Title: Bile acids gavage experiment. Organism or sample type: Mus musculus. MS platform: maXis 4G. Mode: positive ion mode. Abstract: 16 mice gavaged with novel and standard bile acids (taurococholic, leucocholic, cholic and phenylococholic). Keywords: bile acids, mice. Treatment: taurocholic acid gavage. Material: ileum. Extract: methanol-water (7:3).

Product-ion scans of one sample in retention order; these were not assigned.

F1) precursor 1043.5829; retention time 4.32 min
peak 143.1180 / 28
peak 171.1118 / 29
peak 187.1075 / 47
peak 448.2513 / 32
peak 450.2609 / 44
peak 462.2673 / 121
peak 480.2762 / 999
peak 481.2776 / 219
peak 482.2790 / 79
peak 496.2639 / 57
peak 498.2882 / 205
peak 499.2999 / 87
peak 500.2923 / 28
peak 514.2792 / 160
peak 515.2907 / 28
peak 516.2963 / 322
peak 517.3032 / 72
peak 518.2918 / 43
peak 531.7877 / 40
peak 533.3249 / 123
peak 534.3209 / 29
peak 535.1516 / 31
peak 535.3192 / 31
peak 538.2811 / 250
peak 539.2800 / 106
peak 540.2843 / 78
peak 541.2725 / 31
peak 1013.5909 / 59
peak 1029.5791 / 67
peak 1031.5090 / 40
peak 1031.5894 / 611
peak 1032.4137 / 39
peak 1032.5870 / 346
peak 1033.5847 / 224
peak 1034.6163 / 96
peak 1035.5959 / 42

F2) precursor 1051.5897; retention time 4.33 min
peak 126.0254 / 43
peak 161.1371 / 31
peak 192.1227 / 29
peak 229.1589 / 34
peak 231.1009 / 33
peak 462.2637 / 299
peak 463.2661 / 46
peak 480.2730 / 999
peak 481.2788 / 283
peak 482.2912 / 78
peak 483.2920 / 43
peak 496.2607 / 61
peak 498.2851 / 367
peak 499.2889 / 108
peak 514.2780 / 49
peak 515.2798 / 47
peak 516.2995 / 344
peak 517.3029 / 99
peak 518.3010 / 45
peak 532.3040 / 51
peak 533.3177 / 230
peak 534.3259 / 114
peak 535.3713 / 63
peak 536.2701 / 62
peak 537.2731 / 46
peak 538.2793 / 626
peak 539.2876 / 291
peak 782.9110 / 37
peak 788.3563 / 32
peak 792.9026 / 30
peak 793.4160 / 30
peak 1014.5610 / 42
peak 1031.5864 / 585
peak 1032.5939 / 317
peak 1033.5938 / 154
peak 1051.5865 / 111

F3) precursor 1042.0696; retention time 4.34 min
peak 126.0249 / 39
peak 171.1180 / 49
peak 204.0894 / 37
peak 229.1524 / 52
peak 337.2534 / 56
peak 355.2528 / 42
peak 441.1961 / 35
peak 462.2582 / 169
peak 463.2710 / 72
peak 464.2753 / 48
peak 480.2781 / 999
peak 481.2814 / 255
peak 482.2798 / 139
peak 496.2690 / 116
peak 498.1922 / 39
peak 498.2837 / 281
peak 499.2932 / 135
peak 514.2783 / 77
peak 515.2783 / 76
peak 516.2957 / 358
peak 517.3045 / 115
peak 518.3167 / 46
peak 528.2851 / 41
peak 533.3222 / 121
peak 538.2778 / 254
peak 539.2736 / 85
peak 638.8459 / 36
peak 779.2024 / 34
peak 936.3047 / 44
peak 1029.5748 / 39
peak 1030.5631 / 47
peak 1031.5918 / 602
peak 1032.6016 / 290
peak 1033.5100 / 37
peak 1033.6028 / 131
peak 1034.6008 / 88

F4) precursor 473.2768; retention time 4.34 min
peak 86.1007 / 66
peak 102.0419 / 93
peak 112.1181 / 66
peak 120.0855 / 72
peak 130.0636 / 80
peak 143.1197 / 109
peak 144.0872 / 131
peak 149.0552 / 50
peak 149.0809 / 58
peak 156.0675 / 62
peak 156.0879 / 52
peak 158.0915 / 50
peak 168.0677 / 75
peak 170.0860 / 50
peak 171.1143 / 71
peak 172.0822 / 206
peak 180.1029 / 127
peak 181.1066 / 52
peak 185.1626 / 51
peak 191.1064 / 53
peak 195.0893 / 63
peak 197.1293 / 70
peak 201.1103 / 58
peak 212.1078 / 111
peak 215.1209 / 999
peak 216.1236 / 149
peak 228.1299 / 68
peak 229.1059 / 50
peak 231.1723 / 101
peak 241.1547 / 61
peak 243.1173 / 325
peak 244.1681 / 71
peak 266.1618 / 53
peak 284.1939 / 60
peak 377.1461 / 54
peak 394.2382 / 51

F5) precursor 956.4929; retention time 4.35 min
peak 108.0084 / 27
peak 126.0166 / 28
peak 145.1057 / 35
peak 147.0497 / 29
peak 174.1326 / 24
peak 177.0560 / 225
peak 178.0570 / 36
peak 204.0876 / 23
peak 207.0701 / 33
peak 215.1383 / 48
peak 247.1460 / 45
peak 261.1530 / 36
peak 265.1556 / 269
peak 266.1535 / 35
peak 291.1292 / 28
peak 334.0876 / 25
peak 338.0966 / 26
peak 355.2655 / 27
peak 402.1467 / 29
peak 406.2702 / 27
peak 437.2975 / 23
peak 441.1998 / 999
peak 442.2062 / 190
peak 443.2149 / 34
peak 462.2652 / 109
peak 478.2739 / 30
peak 480.2267 / 30
peak 480.2780 / 222
peak 481.2820 / 56
peak 484.2387 / 25
peak 498.2987 / 62
peak 499.2829 / 30
peak 537.2639 / 27
peak 538.2689 / 46
peak 674.6819 / 27
peak 726.3987 / 36

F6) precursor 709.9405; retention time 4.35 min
peak 120.0811 / 29
peak 129.1028 / 26
peak 183.1527 / 24
peak 196.1142 / 28
peak 212.0962 / 64
peak 214.1181 / 999
peak 215.1214 / 103
peak 229.1568 / 67
peak 244.1631 / 353
peak 245.1652 / 45
peak 299.2046 / 307
peak 301.2203 / 24
peak 312.2495 / 27
peak 313.1858 / 24
peak 325.1869 / 32
peak 327.1991 / 473
peak 328.2019 / 85
peak 339.1827 / 24
peak 340.2441 / 25
peak 355.2006 / 26
peak 357.2534 / 66
peak 370.2105 / 24
peak 401.1873 / 25
peak 424.2490 / 40
peak 462.2663 / 33
peak 468.2794 / 96
peak 480.2737 / 125
peak 481.2811 / 50
peak 496.2716 / 32
peak 538.3013 / 29
peak 546.8334 / 62
peak 547.8507 / 29
peak 569.4048 / 35
peak 624.3601 / 25
peak 651.3878 / 43
peak 709.9443 / 118

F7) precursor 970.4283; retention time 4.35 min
peak 114.0980 / 65
peak 126.0246 / 120
peak 245.1190 / 55
peak 263.1349 / 53
peak 277.0850 / 63
peak 287.1413 / 67
peak 327.1980 / 197
peak 337.2359 / 63
peak 355.2571 / 64
peak 357.2564 / 74
peak 373.2469 / 58
peak 376.1541 / 54
peak 415.2139 / 54
peak 430.1480 / 115
peak 440.2595 / 81
peak 448.2590 / 57
peak 455.1860 / 61
peak 462.2691 / 132
peak 480.2749 / 999
peak 481.2791 / 380
peak 482.2769 / 119
peak 498.2892 / 250
peak 516.2959 / 223
peak 517.2935 / 100
peak 518.3038 / 84
peak 538.2828 / 108
peak 539.2684 / 58
peak 558.2568 / 61
peak 702.8459 / 58
peak 709.9388 / 198
peak 710.4630 / 83
peak 710.9332 / 59
peak 711.4342 / 96
peak 733.4074 / 59
peak 967.5372 / 83
peak 968.5129 / 54

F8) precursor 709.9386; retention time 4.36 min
peak 129.1039 / 37
peak 186.1276 / 72
peak 201.0922 / 22
peak 212.1024 / 63
peak 214.1202 / 999
peak 215.1228 / 140
peak 229.1514 / 25
peak 244.1654 / 289
peak 261.1594 / 21
peak 266.1009 / 24
peak 272.1549 / 21
peak 283.1707 / 21
peak 299.2072 / 209
peak 300.2096 / 62
peak 311.1706 / 27
peak 325.1978 / 21
peak 327.2018 / 536
peak 328.2031 / 73
peak 344.1353 / 22
peak 355.1943 / 55
peak 357.2474 / 73
peak 396.2555 / 21
peak 424.2503 / 31
peak 453.2502 / 33
peak 454.2610 / 21
peak 468.2876 / 44
peak 480.2751 / 40
peak 538.3022 / 31
peak 546.8415 / 80
peak 547.3589 / 49
peak 603.3746 / 32
peak 624.3453 / 22
peak 640.4363 / 32
peak 651.3757 / 22
peak 652.3644 / 30
peak 709.9459 / 77

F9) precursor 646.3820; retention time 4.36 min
peak 126.0233 / 30
peak 159.0762 / 21
peak 169.0996 / 26
peak 199.1830 / 44
peak 215.1082 / 23
peak 215.1399 / 999
peak 216.1414 / 147
peak 217.1393 / 21
peak 227.1767 / 132
peak 228.1810 / 34
peak 263.1400 / 24
peak 286.1752 / 140
peak 288.1795 / 21
peak 302.1208 / 20
peak 302.1486 / 29
peak 340.2582 / 41
peak 341.2472 / 24
peak 382.2033 / 22
peak 471.2200 / 22
peak 480.2735 / 53
peak 497.2357 / 23
peak 500.2508 / 21
peak 568.2726 / 46
peak 639.3209 / 21

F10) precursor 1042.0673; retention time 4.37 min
peak 168.0716 / 61
peak 176.1263 / 67
peak 276.0807 / 70
peak 355.2738 / 65
peak 462.2594 / 156
peak 463.2694 / 114
peak 464.2653 / 64
peak 480.2788 / 999
peak 481.2797 / 338
peak 482.2634 / 77
peak 496.2625 / 126
peak 498.2849 / 442
peak 499.2927 / 79
peak 500.2885 / 63
peak 501.3014 / 57
peak 514.2834 / 309
peak 515.2917 / 94
peak 516.2999 / 545
peak 517.2717 / 79
peak 518.2996 / 80
peak 531.3087 / 127
peak 532.2923 / 92
peak 533.3252 / 155
peak 535.3427 / 105
peak 536.2559 / 205
peak 538.2761 / 315
peak 539.2803 / 231
peak 540.2709 / 106
peak 922.0322 / 64
peak 1029.5776 / 208
peak 1030.5792 / 94
peak 1031.6018 / 673
peak 1032.4739 / 95
peak 1032.6000 / 492
peak 1033.5933 / 205
peak 1034.5999 / 156

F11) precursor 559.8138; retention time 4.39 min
peak 86.1013 / 118
peak 130.0531 / 289
peak 136.0795 / 71
peak 147.0784 / 999
peak 159.0944 / 125
peak 171.1478 / 68
peak 185.1659 / 70
peak 199.1468 / 100
peak 199.1815 / 706
peak 200.1852 / 117
peak 213.0864 / 74
peak 227.1756 / 906
peak 228.1794 / 156
peak 230.1155 / 159
peak 248.1237 / 725
peak 249.1284 / 86
peak 256.1444 / 195
peak 261.1220 / 75
peak 263.1390 / 73
peak 284.1385 / 473
peak 285.1429 / 74
peak 312.2281 / 58
peak 326.2429 / 549
peak 327.2499 / 114
peak 367.1779 / 66
peak 376.2231 / 100
peak 385.1825 / 209
peak 425.3134 / 163
peak 426.3175 / 86
peak 447.2003 / 59
peak 475.2885 / 73
peak 480.2780 / 63
peak 489.3067 / 116
peak 513.2423 / 226
peak 531.2556 / 457
peak 532.2559 / 120

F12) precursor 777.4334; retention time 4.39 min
peak 126.0245 / 61
peak 172.1114 / 23
peak 187.1086 / 57
peak 213.1562 / 25
peak 214.1595 / 22
peak 300.1516 / 21
peak 302.1485 / 547
peak 303.1508 / 145
peak 312.2276 / 94
peak 313.2298 / 53
peak 337.2545 / 22
peak 355.2596 / 61
peak 356.2624 / 21
peak 371.2215 / 21
peak 447.3005 / 45
peak 462.2644 / 293
peak 463.2741 / 125
peak 464.2697 / 51
peak 465.2125 / 58
peak 466.2150 / 31
peak 475.2906 / 116
peak 476.2915 / 27
peak 478.2614 / 46
peak 480.2780 / 999
peak 481.2800 / 253
peak 482.2784 / 80
peak 484.2701 / 28
peak 496.2747 / 37
peak 498.2866 / 152
peak 499.2882 / 64
peak 514.2844 / 23
peak 516.2930 / 90
peak 517.2993 / 26
peak 538.2755 / 20
peak 546.3035 / 22
peak 777.4286 / 82

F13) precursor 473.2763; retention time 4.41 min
peak 86.1021 / 69
peak 102.0415 / 119
peak 112.1159 / 30
peak 130.0345 / 36
peak 144.0872 / 32
peak 159.0780 / 30
peak 170.1012 / 31
peak 172.0779 / 61
peak 199.1791 / 35
peak 215.1216 / 999
peak 216.1236 / 151
peak 217.1202 / 34
peak 231.1720 / 71
peak 243.1168 / 133

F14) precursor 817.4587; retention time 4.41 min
peak 126.0241 / 162
peak 130.0524 / 35
peak 143.1185 / 64
peak 147.0798 / 49
peak 148.0822 / 54
peak 227.1714 / 58
peak 229.1583 / 40
peak 248.1195 / 75
peak 286.1343 / 36
peak 294.1379 / 40
peak 326.2372 / 51
peak 337.2470 / 81
peak 355.2566 / 69
peak 425.3116 / 99
peak 450.2664 / 35
peak 462.2651 / 328
peak 463.2699 / 143
peak 464.2551 / 48
peak 480.2774 / 999
peak 481.2799 / 457
peak 482.2877 / 95
peak 496.2695 / 102
peak 497.2766 / 59
peak 498.2859 / 170
peak 499.2905 / 49
peak 516.3020 / 58
peak 531.2525 / 272
peak 532.2583 / 92
peak 533.2571 / 50
peak 538.2888 / 80
peak 588.3763 / 132
peak 589.3816 / 36
peak 679.3193 / 50
peak 694.3119 / 81
peak 695.3082 / 50
peak 793.3773 / 40

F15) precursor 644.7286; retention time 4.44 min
peak 86.1018 / 133
peak 120.0839 / 119
peak 173.1314 / 173
peak 183.1114 / 112
peak 184.1086 / 185
peak 187.1141 / 202
peak 200.1043 / 143
peak 201.1239 / 336
peak 212.1038 / 458
peak 226.1591 / 134
peak 244.1634 / 999
peak 245.1842 / 112
peak 284.1901 / 138
peak 300.1984 / 117
peak 314.1876 / 173
peak 314.2072 / 206
peak 325.1863 / 131
peak 357.2527 / 340
peak 385.2424 / 188
peak 396.1903 / 136
peak 400.2239 / 149
peak 413.2195 / 234
peak 415.2354 / 121
peak 456.2621 / 114
peak 470.3315 / 222
peak 509.2911 / 113
peak 513.2999 / 164
peak 525.3414 / 115
peak 526.3072 / 230
peak 527.2954 / 165
peak 547.3765 / 123
peak 554.2332 / 115
peak 569.4014 / 137
peak 609.3315 / 117
peak 627.3358 / 143
peak 640.4261 / 204

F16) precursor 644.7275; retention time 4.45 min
peak 173.1270 / 92
peak 184.1108 / 100
peak 201.1224 / 420
peak 212.1039 / 801
peak 215.1306 / 87
peak 244.1656 / 999
peak 245.1674 / 192
peak 284.1971 / 90
peak 296.1919 / 161
peak 297.1967 / 139
peak 314.1929 / 92
peak 315.2020 / 87
peak 325.1486 / 173
peak 325.1832 / 298
peak 327.2002 / 108
peak 339.1187 / 90
peak 357.2463 / 325
peak 358.2541 / 114
peak 385.2436 / 144
peak 386.2662 / 108
peak 412.2527 / 148
peak 438.2313 / 87
peak 453.2395 / 150
peak 456.2665 / 94
peak 470.3323 / 210
peak 480.2748 / 103
peak 513.3112 / 155
peak 524.2830 / 175
peak 526.2967 / 149
peak 546.8317 / 160
peak 554.2453 / 110
peak 609.3184 / 100
peak 610.3178 / 86
peak 627.3488 / 152
peak 640.4429 / 218
peak 641.4350 / 171

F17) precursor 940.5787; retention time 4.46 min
peak 126.0272 / 66
peak 136.0708 / 41
peak 173.1287 / 65
peak 177.0549 / 45
peak 201.1210 / 48
peak 204.0943 / 46
peak 208.0642 / 53
peak 215.1016 / 48
peak 279.1316 / 40
peak 336.1010 / 54
peak 342.2421 / 39
peak 353.2470 / 164
peak 355.2643 / 46
peak 371.2544 / 112
peak 385.2084 / 50
peak 389.2632 / 42
peak 402.1950 / 60
peak 450.2614 / 41
peak 460.2491 / 51
peak 462.2639 / 210
peak 463.2644 / 101
peak 475.1551 / 41
peak 480.2196 / 51
peak 480.2779 / 999
peak 481.2773 / 285
peak 482.2794 / 152
peak 483.2786 / 57
peak 486.2631 / 63
peak 496.2699 / 485
peak 497.2735 / 156
peak 498.2833 / 257
peak 499.2866 / 90
peak 514.2813 / 75
peak 516.2963 / 78
peak 517.2996 / 56
peak 730.3389 / 42

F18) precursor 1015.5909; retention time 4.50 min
peak 126.0249 / 123
peak 173.1339 / 43
peak 175.1511 / 45
peak 205.0874 / 35
peak 208.0678 / 41
peak 230.1586 / 35
peak 314.1369 / 44
peak 355.2659 / 38
peak 462.2654 / 279
peak 463.2705 / 99
peak 464.2183 / 50
peak 464.2806 / 697
peak 465.2824 / 276
peak 466.2888 / 104
peak 478.2583 / 51
peak 480.2767 / 999
peak 481.2787 / 242
peak 482.2850 / 400
peak 483.2866 / 140
peak 496.2725 / 294
peak 497.2738 / 138
peak 497.3146 / 75
peak 498.2863 / 383
peak 499.2953 / 155
peak 499.3400 / 35
peak 500.2887 / 62
peak 501.3252 / 44
peak 502.3056 / 35
peak 514.2789 / 93
peak 516.3130 / 78
peak 517.3013 / 77
peak 520.2632 / 35
peak 538.2856 / 32
peak 593.3437 / 38
peak 847.4088 / 51
peak 1015.6019 / 60

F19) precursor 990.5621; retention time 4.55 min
peak 126.0244 / 47
peak 197.1285 / 45
peak 201.1155 / 42
peak 207.0708 / 88
peak 215.1343 / 51
peak 227.1797 / 43
peak 229.1524 / 72
peak 284.1366 / 135
peak 326.2426 / 133
peak 355.2553 / 42
peak 362.2197 / 60
peak 385.1909 / 46
peak 397.3121 / 42
peak 403.1965 / 999
peak 404.2020 / 207
peak 425.3105 / 201
peak 461.3067 / 58
peak 464.2819 / 90
peak 475.3008 / 71
peak 480.2766 / 112
peak 489.3027 / 213
peak 490.3223 / 62
peak 491.3366 / 45
peak 498.2886 / 53
peak 537.3923 / 53
peak 566.2576 / 221
peak 567.2628 / 101
peak 588.3785 / 392
peak 589.3743 / 149
peak 590.3773 / 52
peak 665.3185 / 62
peak 666.3334 / 52
peak 685.4393 / 105
peak 714.3810 / 43
peak 871.5063 / 68
peak 990.5635 / 373

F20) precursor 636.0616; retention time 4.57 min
peak 86.1021 / 248
peak 102.0606 / 294
peak 110.0776 / 184
peak 120.0834 / 601
peak 136.0772 / 999
peak 137.0824 / 257
peak 143.1220 / 213
peak 159.0876 / 122
peak 173.0886 / 117
peak 173.1254 / 120
peak 187.1080 / 670
peak 188.1145 / 103
peak 195.0939 / 150
peak 201.0844 / 230
peak 201.1263 / 113
peak 207.1176 / 111
peak 222.0774 / 107
peak 224.1208 / 112
peak 226.1129 / 138
peak 248.1615 / 318
peak 258.1059 / 335
peak 282.1417 / 113
peak 329.1489 / 138
peak 365.1912 / 158
peak 376.2058 / 126
peak 422.2050 / 132
peak 428.2469 / 130
peak 446.2593 / 809
peak 447.2626 / 310
peak 465.2625 / 113
peak 493.2510 / 220
peak 509.2211 / 122
peak 594.3022 / 165
peak 622.2889 / 656
peak 623.3107 / 114
peak 633.3089 / 147

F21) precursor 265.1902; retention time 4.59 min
peak 91.0583 / 136
peak 100.0906 / 213
peak 105.0732 / 195
peak 107.0888 / 179
peak 112.0902 / 133
peak 114.1049 / 114
peak 115.0912 / 152
peak 116.0716 / 235
peak 119.0874 / 156
peak 121.1036 / 140
peak 130.0999 / 134
peak 133.1034 / 139
peak 143.0887 / 172
peak 145.1037 / 370
peak 147.1203 / 253
peak 157.1042 / 248
peak 158.0942 / 536
peak 159.1188 / 184
peak 169.1025 / 165
peak 171.1193 / 219
peak 172.1226 / 113
peak 173.1310 / 121
peak 174.1336 / 104
peak 175.1214 / 955
peak 183.1155 / 129
peak 185.1330 / 244
peak 186.1390 / 228
peak 187.1458 / 136
peak 197.1317 / 184
peak 199.1480 / 199
peak 211.1499 / 188
peak 227.1495 / 124
peak 227.1845 / 106
peak 239.1808 / 999
peak 240.1830 / 112
peak 254.2027 / 241

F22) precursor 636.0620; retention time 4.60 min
peak 86.1024 / 139
peak 101.0727 / 122
peak 110.0772 / 217
peak 116.0734 / 130
peak 120.0824 / 295
peak 136.0786 / 999
peak 137.0822 / 185
peak 147.1150 / 193
peak 171.1129 / 193
peak 173.0943 / 148
peak 181.0938 / 118
peak 187.1101 / 117
peak 201.0868 / 421
peak 201.1266 / 144
peak 224.1115 / 122
peak 227.1756 / 133
peak 229.1530 / 143
peak 248.1596 / 293
peak 309.1333 / 111
peak 337.2504 / 141
peak 355.2661 / 182
peak 356.2579 / 165
peak 365.1915 / 117
peak 373.2757 / 159
peak 379.1829 / 194
peak 421.6975 / 169
peak 422.2025 / 145
peak 446.2594 / 948
peak 447.2581 / 184
peak 493.2462 / 267
peak 509.2117 / 193
peak 593.3289 / 115
peak 594.3018 / 131
peak 622.2915 / 304
peak 623.2969 / 209
peak 633.3102 / 332

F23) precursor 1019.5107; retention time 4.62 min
peak 159.1181 / 60
peak 204.0942 / 98
peak 337.2550 / 178
peak 338.2526 / 68
peak 371.2411 / 67
peak 462.2673 / 666
peak 463.2714 / 106
peak 464.2804 / 377
peak 465.2942 / 161
peak 480.2769 / 999
peak 481.2802 / 293
peak 482.3003 / 262
peak 483.2880 / 92
peak 487.2412 / 75
peak 496.2642 / 121
peak 498.2867 / 669
peak 499.2895 / 404
peak 500.2871 / 186
peak 501.3099 / 69
peak 502.2736 / 81
peak 503.2830 / 146
peak 509.3148 / 59
peak 516.3017 / 681
peak 517.3057 / 287
peak 518.2866 / 81
peak 533.3339 / 85
peak 534.3276 / 73
peak 538.2803 / 218
peak 565.4139 / 64
peak 637.2811 / 60
peak 811.4067 / 62
peak 848.0728 / 92
peak 1015.5931 / 234
peak 1016.6049 / 230
peak 1017.6234 / 129
peak 1019.5170 / 60

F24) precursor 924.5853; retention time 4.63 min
peak 136.0818 / 20
peak 337.2499 / 58
peak 338.2560 / 22
peak 462.2665 / 227
peak 463.2692 / 69
peak 464.2735 / 43
peak 465.2863 / 22
peak 480.2776 / 187
peak 481.2790 / 52
peak 482.2733 / 23
peak 498.2851 / 109
peak 499.2885 / 29
peak 516.3005 / 63
peak 922.0112 / 999
peak 923.0146 / 301

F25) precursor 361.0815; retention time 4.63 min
peak 107.0894 / 43
peak 110.0634 / 35
peak 121.0713 / 41
peak 128.0623 / 39
peak 140.0500 / 41
peak 142.0806 / 34
peak 143.0874 / 34
peak 150.0693 / 42
peak 151.0795 / 31
peak 160.0766 / 36
peak 161.0196 / 31
peak 169.1215 / 36
peak 173.1123 / 36
peak 177.0968 / 33
peak 182.0625 / 103
peak 184.0774 / 100
peak 194.0572 / 40
peak 200.0696 / 40
peak 203.1106 / 44
peak 207.1746 / 34
peak 220.9658 / 38
peak 228.0484 / 999
peak 229.0510 / 93
peak 230.0441 / 70
peak 259.2130 / 41
peak 262.0345 / 48
peak 328.1896 / 37

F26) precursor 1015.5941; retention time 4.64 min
peak 208.0645 / 33
peak 337.2511 / 105
peak 338.2438 / 20
peak 352.1589 / 20
peak 354.1691 / 21
peak 462.2066 / 27
peak 462.2647 / 960
peak 463.2681 / 327
peak 464.2752 / 193
peak 465.2782 / 43
peak 466.2884 / 24
peak 480.2755 / 999
peak 481.2803 / 286
peak 482.2800 / 130
peak 483.2847 / 28
peak 496.2669 / 41
peak 498.2867 / 770
peak 499.2874 / 250
peak 500.2841 / 98
peak 514.2809 / 35
peak 516.2961 / 451
peak 517.2997 / 169
peak 518.3032 / 32
peak 533.3267 / 57
peak 538.2792 / 86
peak 539.2855 / 31
peak 1015.6008 / 47

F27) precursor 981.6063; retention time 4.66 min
peak 314.1413 / 20
peak 337.2520 / 124
peak 338.2625 / 37
peak 355.2621 / 30
peak 428.2678 / 31
peak 430.2755 / 50
peak 446.2853 / 52
peak 447.2748 / 21
peak 448.2898 / 37
peak 450.2613 / 42
peak 462.2660 / 999
peak 463.2706 / 352
peak 464.2917 / 128
peak 465.2674 / 32
peak 465.2850 / 40
peak 466.3190 / 21
peak 480.2747 / 870
peak 481.2775 / 123
peak 482.2743 / 86
peak 498.2859 / 462
peak 499.2887 / 161
peak 500.2819 / 29
peak 516.2962 / 338
peak 517.3024 / 95
peak 518.2941 / 31
peak 528.2202 / 23
peak 531.2567 / 24
peak 533.3206 / 23
peak 538.2811 / 58
peak 725.9455 / 23
peak 726.4450 / 24

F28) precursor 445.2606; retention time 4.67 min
peak 136.0788 / 272
peak 137.0821 / 103
peak 146.0626 / 57
peak 159.0953 / 63
peak 159.1174 / 65
peak 165.0925 / 154
peak 171.1510 / 213
peak 178.0575 / 54
peak 185.1362 / 61
peak 185.1619 / 113
peak 188.0712 / 490
peak 189.0756 / 135
peak 189.1629 / 58
peak 199.1454 / 118
peak 199.1801 / 362
peak 205.0974 / 370
peak 211.1442 / 111
peak 213.1562 / 238
peak 227.1743 / 692
peak 228.1819 / 156
peak 256.1423 / 141
peak 261.1310 / 69
peak 263.1436 / 95
peak 277.1552 / 181
peak 278.1566 / 62
peak 302.1481 / 999
peak 303.1521 / 163
peak 304.1487 / 64
peak 324.2288 / 79
peak 326.2403 / 396
peak 327.2439 / 57
peak 354.2583 / 84
peak 391.2540 / 78
peak 410.2684 / 62
peak 425.3078 / 88
peak 430.2939 / 82

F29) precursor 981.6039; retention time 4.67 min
peak 126.0266 / 46
peak 185.1347 / 30
peak 201.1302 / 39
peak 227.1467 / 41
peak 229.1616 / 27
peak 231.1697 / 57
peak 241.1205 / 39
peak 300.1527 / 31
peak 319.2300 / 35
peak 320.2520 / 34
peak 337.2479 / 135
peak 338.2518 / 37
peak 371.1892 / 31
peak 444.3023 / 28
peak 446.2873 / 27
peak 462.2653 / 999
peak 463.2668 / 300
peak 464.2799 / 181
peak 465.2546 / 43
peak 465.2825 / 40
peak 480.2769 / 540
peak 481.2776 / 224
peak 482.2878 / 74
peak 496.2831 / 31
peak 498.2860 / 466
peak 499.2929 / 140
peak 500.2918 / 87
peak 516.2988 / 235
peak 517.3041 / 71
peak 538.2913 / 75
peak 539.3004 / 37
peak 588.3689 / 33
peak 644.6391 / 27
peak 725.9144 / 31
peak 726.4511 / 46
peak 889.5375 / 28

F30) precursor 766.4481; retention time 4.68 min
peak 128.0224 / 54
peak 148.0887 / 37
peak 180.1046 / 104
peak 187.1060 / 85
peak 207.0594 / 38
peak 227.1753 / 38
peak 305.1788 / 42
peak 319.2407 / 43
peak 337.2547 / 225
peak 339.1205 / 96
peak 340.2638 / 40
peak 353.2278 / 37
peak 420.2216 / 37
peak 430.3042 / 45
peak 459.2608 / 41
peak 461.2465 / 39
peak 462.1852 / 35
peak 462.2657 / 999
peak 463.2654 / 277
peak 464.2014 / 102
peak 464.2822 / 347
peak 465.2881 / 101
peak 466.2718 / 50
peak 478.2642 / 40
peak 480.2764 / 766
peak 481.2834 / 187
peak 482.2664 / 67
peak 498.2837 / 535
peak 499.2903 / 192
peak 500.2999 / 71
peak 516.2940 / 316
peak 517.2977 / 103
peak 521.3052 / 39
peak 538.2863 / 54
peak 542.3233 / 41
peak 637.2196 / 36

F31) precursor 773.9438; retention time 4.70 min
peak 141.1056 / 26
peak 177.0551 / 34
peak 187.1084 / 56
peak 219.1294 / 31
peak 225.1673 / 27
peak 227.1399 / 33
peak 229.1603 / 40
peak 244.1308 / 27
peak 337.2494 / 171
peak 402.1906 / 27
peak 413.2737 / 30
peak 428.6646 / 30
peak 432.1589 / 28
peak 462.2652 / 999
peak 463.2701 / 375
peak 464.2664 / 172
peak 465.2880 / 74
peak 466.3000 / 26
peak 480.2744 / 771
peak 481.2800 / 326
peak 482.2771 / 89
peak 496.1788 / 31
peak 496.2664 / 61
peak 498.2862 / 586
peak 499.2856 / 215
peak 500.2954 / 89
peak 501.2889 / 31
peak 511.2940 / 49
peak 516.2968 / 381
peak 517.2975 / 151
peak 518.2858 / 37
peak 520.2615 / 61
peak 522.2999 / 28
peak 531.2009 / 27
peak 533.3165 / 42
peak 538.2810 / 73

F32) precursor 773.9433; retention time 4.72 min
peak 84.0513 / 59
peak 86.1029 / 98
peak 116.0700 / 56
peak 132.0821 / 50
peak 147.0783 / 70
peak 156.0827 / 52
peak 227.1817 / 67
peak 244.1240 / 96
peak 253.1022 / 49
peak 298.2115 / 71
peak 301.1490 / 85
peak 318.1816 / 64
peak 337.2499 / 188
peak 462.2629 / 999
peak 463.2654 / 464
peak 464.2704 / 186
peak 465.2671 / 77
peak 466.2999 / 67
peak 477.2668 / 59
peak 480.2733 / 740
peak 481.2735 / 268
peak 482.2793 / 163
peak 498.2852 / 828
peak 499.2897 / 198
peak 500.2892 / 67
peak 502.3132 / 52
peak 514.2842 / 50
peak 516.2953 / 542
peak 517.3015 / 177
peak 522.2597 / 67
peak 533.3287 / 61
peak 538.2805 / 86
peak 539.2900 / 56
peak 599.2792 / 57
peak 600.2792 / 55
peak 772.4128 / 78

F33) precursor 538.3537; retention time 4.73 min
peak 101.0758 / 82
peak 129.0684 / 191
peak 130.0524 / 439
peak 147.0780 / 800
peak 148.0062 / 819
peak 148.0804 / 91
peak 185.1337 / 75
peak 199.1504 / 81
peak 209.1339 / 226
peak 210.1346 / 66
peak 211.1493 / 141
peak 213.1645 / 113
peak 225.1625 / 67
peak 227.1420 / 166
peak 227.1785 / 102
peak 229.1579 / 130
peak 237.1640 / 84
peak 243.1735 / 67
peak 255.1733 / 99
peak 295.2045 / 153
peak 309.2589 / 73
peak 319.2401 / 386
peak 320.2415 / 102
peak 337.2525 / 999
peak 338.2530 / 323
peak 339.2594 / 84
peak 395.2570 / 151
peak 396.2584 / 66
peak 413.2684 / 161
peak 464.2773 / 66
peak 466.2937 / 78
peak 483.3191 / 313
peak 484.2477 / 182
peak 484.3220 / 112
peak 502.2554 / 134
peak 520.2638 / 84

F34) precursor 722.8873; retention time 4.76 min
peak 86.1018 / 265
peak 126.0298 / 77
peak 129.1057 / 87
peak 169.0663 / 123
peak 169.1010 / 211
peak 187.0731 / 669
peak 244.1313 / 157
peak 254.1555 / 168
peak 260.1950 / 189
peak 272.1588 / 476
peak 282.1440 / 177
peak 300.1542 / 999
peak 301.1576 / 162
peak 316.1577 / 92
peak 373.2765 / 109
peak 375.2195 / 146
peak 379.1974 / 105
peak 397.2099 / 181
peak 450.2282 / 102
peak 462.2657 / 626
peak 463.2623 / 81
peak 464.2793 / 81
peak 468.2463 / 94
peak 480.2760 / 274
peak 481.2832 / 142
peak 482.2877 / 80
peak 483.2666 / 94
peak 488.3098 / 96
peak 498.2911 / 255
peak 499.2873 / 83
peak 516.3012 / 138
peak 573.3100 / 331
peak 573.8141 / 210
peak 574.3077 / 128
peak 581.3274 / 95
peak 722.8925 / 257

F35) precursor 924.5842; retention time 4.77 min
peak 120.0829 / 22
peak 126.0286 / 38
peak 129.1024 / 39
peak 136.0771 / 36
peak 159.0882 / 21
peak 201.1238 / 21
peak 207.0682 / 27
peak 300.1592 / 26
peak 307.1842 / 28
peak 319.2426 / 25
peak 337.2519 / 114
peak 338.2567 / 46
peak 355.2627 / 45
peak 356.2656 / 24
peak 373.2732 / 52
peak 462.2642 / 697
peak 463.2695 / 228
peak 464.2734 / 127
peak 465.2893 / 39
peak 478.2937 / 25
peak 480.2758 / 652
peak 480.3428 / 20
peak 481.2759 / 229
peak 482.2858 / 121
peak 483.2889 / 26
peak 498.2868 / 359
peak 499.2910 / 129
peak 500.2891 / 56
peak 516.2972 / 139
peak 517.3026 / 48
peak 518.3237 / 28
peak 922.0090 / 999
peak 923.0112 / 243

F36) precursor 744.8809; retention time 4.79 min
peak 86.1037 / 39
peak 130.0538 / 206
peak 147.0793 / 999
peak 148.0807 / 41
peak 157.1324 / 25
peak 159.0919 / 23
peak 185.1679 / 111
peak 211.1492 / 24
peak 213.1581 / 102
peak 229.1031 / 38
peak 231.0965 / 26
peak 234.1471 / 22
peak 260.1591 / 580
peak 261.1647 / 83
peak 263.1092 / 23
peak 272.1666 / 23
peak 314.1925 / 37
peak 328.1883 / 59
peak 337.2460 / 37
peak 342.1834 / 74
peak 343.1899 / 26
peak 344.1183 / 23
peak 369.2236 / 23
peak 371.1945 / 22
peak 391.2036 / 59
peak 462.2686 / 102
peak 471.2171 / 21
peak 471.2550 / 29
peak 480.2786 / 34
peak 481.2800 / 25
peak 488.2538 / 586
peak 489.2535 / 217
peak 490.2445 / 43
peak 672.3335 / 24
peak 741.3535 / 26
peak 744.8785 / 56

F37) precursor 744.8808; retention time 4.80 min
peak 101.0771 / 49
peak 110.0747 / 47
peak 130.0531 / 214
peak 147.0790 / 999
peak 148.0786 / 72
peak 185.1670 / 143
peak 186.1698 / 38
peak 201.1228 / 27
peak 213.1616 / 69
peak 229.1044 / 41
peak 235.1137 / 27
peak 242.1520 / 39
peak 243.1322 / 37
peak 245.1296 / 32
peak 260.1603 / 756
peak 261.1616 / 60
peak 263.1016 / 36
peak 328.1864 / 39
peak 337.2553 / 27
peak 342.1827 / 76
peak 391.1952 / 61
peak 442.2906 / 22
peak 460.3001 / 23
peak 462.2700 / 73
peak 463.2810 / 31
peak 464.2801 / 23
peak 471.2193 / 29
peak 480.2774 / 60
peak 488.2540 / 740
peak 489.2559 / 293
peak 490.2505 / 68
peak 491.2672 / 36
peak 554.2440 / 31
peak 671.8541 / 24
peak 741.3371 / 37
peak 744.8900 / 49

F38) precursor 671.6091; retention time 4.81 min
peak 110.0724 / 44
peak 120.0844 / 114
peak 129.1041 / 103
peak 141.1035 / 45
peak 156.0789 / 149
peak 157.0807 / 61
peak 169.0984 / 49
peak 171.1194 / 67
peak 190.0931 / 68
peak 199.1122 / 39
peak 200.0941 / 42
peak 228.1348 / 40
peak 235.1081 / 981
peak 236.1159 / 149
peak 240.1333 / 108
peak 244.1635 / 38
peak 249.1198 / 43
peak 263.1023 / 999
peak 264.1042 / 125
peak 265.1096 / 45
peak 270.1428 / 41
peak 276.1414 / 44
peak 318.1446 / 101
peak 319.1447 / 83
peak 320.1236 / 37
peak 336.1558 / 89
peak 341.1828 / 43
peak 342.1816 / 36
peak 364.1510 / 459
peak 365.1529 / 107
peak 368.1897 / 49
peak 398.2321 / 40
peak 439.2235 / 46
peak 510.2551 / 94
peak 584.3010 / 87
peak 655.3312 / 45

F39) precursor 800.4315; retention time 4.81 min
peak 126.0214 / 38
peak 156.0805 / 99
peak 208.0713 / 51
peak 227.1809 / 44
peak 228.1387 / 52
peak 235.1073 / 477
peak 236.1107 / 104
peak 263.1028 / 411
peak 263.1393 / 58
peak 264.1058 / 131
peak 318.1351 / 45
peak 319.1556 / 38
peak 336.1512 / 158
peak 337.2553 / 279
peak 338.2516 / 114
peak 346.1381 / 73
peak 355.2621 / 115
peak 364.1479 / 792
peak 365.1547 / 120
peak 462.2654 / 999
peak 463.2631 / 411
peak 464.2725 / 218
peak 465.2781 / 81
peak 480.1809 / 50
peak 480.2743 / 593
peak 481.2124 / 48
peak 481.2749 / 228
peak 482.2939 / 63
peak 496.2675 / 53
peak 498.2842 / 76
peak 499.2969 / 69
peak 518.3013 / 41
peak 520.3218 / 37
peak 603.2682 / 47
peak 789.8738 / 39
peak 797.2709 / 49

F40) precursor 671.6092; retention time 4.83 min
peak 84.0484 / 44
peak 84.0878 / 59
peak 120.0869 / 44
peak 129.1046 / 112
peak 141.1087 / 71
peak 156.0781 / 222
peak 169.0977 / 73
peak 171.1167 / 61
peak 187.1051 / 56
peak 201.1258 / 61
peak 217.0946 / 73
peak 228.1335 / 53
peak 235.1076 / 999
peak 236.1068 / 98
peak 237.1126 / 43
peak 240.1351 / 134
peak 258.1080 / 65
peak 263.1014 / 706
peak 264.1036 / 115
peak 298.2453 / 49
peak 318.1481 / 93
peak 319.1393 / 50
peak 336.1588 / 84
peak 337.2450 / 45
peak 340.1942 / 99
peak 342.1532 / 101
peak 355.2434 / 185
peak 364.1493 / 308
peak 365.1572 / 57
peak 368.1861 / 54
peak 370.2010 / 74
peak 384.7018 / 49
peak 404.2216 / 44
peak 439.2228 / 55
peak 584.2922 / 92
peak 655.3215 / 43
